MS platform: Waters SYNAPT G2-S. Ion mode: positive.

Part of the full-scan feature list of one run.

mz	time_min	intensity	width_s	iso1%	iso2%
144.992	0.24	4.7e2	28	-	-
173.931	0.38	4.7e2	23	-	-
234.864	0.38	3.4e2	20	-	-
136.932	0.43	8.0e2	20	-	-
210.936	0.51	3.3e2	20	-	-
140.961	0.57	6.1e2	20	-	-
289.040	0.91	1.8e3	28	-	-
153.065	0.91	1.7e3	15	-	-
635.138	0.91	1.5e3	12	-	-
211.069	0.91	1.4e3	15	-	-
195.003	0.91	1.2e3	17	-	-
379.119	0.91	8.5e2	15	-	-
204.134	0.91	8.4e2	20	-	-
435.056	0.91	8.0e2	15	-	-
181.045	0.91	6.1e2	15	-	-
137.310	0.91	5.6e2	15	-	-
133.928	0.99	1.4e3	15	-	-
120.019	0.99	1.4e3	15	-	-
290.078	0.99	1.1e3	20	-	-
226.941	0.99	9.6e2	15	-	-
139.956	0.99	8.9e2	28	-	-
158.997	0.99	8.8e2	37	-	-
215.049	0.99	6.2e2	15	-	-
169.966	0.99	5.6e2	53	-	-
174.968	0.99	5.4e2	53	-	-
391.029	0.99	4.2e2	17	-	-
135.003	1.05	1.8e3	15	-	-
113.940	1.05	1.7e3	24	-	-
295.065	1.05	1.6e3	17	-	-
281.019	1.05	1.6e3	15	-	-
191.973	1.05	1.6e3	17	-	-
261.145	1.05	1.5e3	20	-	-
173.960	1.05	1.4e3	20	-	-
117.960	1.05	1.3e3	15	-	-
207.968	1.05	1.2e3	15	-	-
154.025	1.05	1.2e3	25	-	-
484.114	1.05	1.1e3	24	-	-
205.028	1.05	1.1e3	17	-	-
136.931	1.05	1.1e3	17	-	-
249.977	1.05	1.1e3	24	-	-
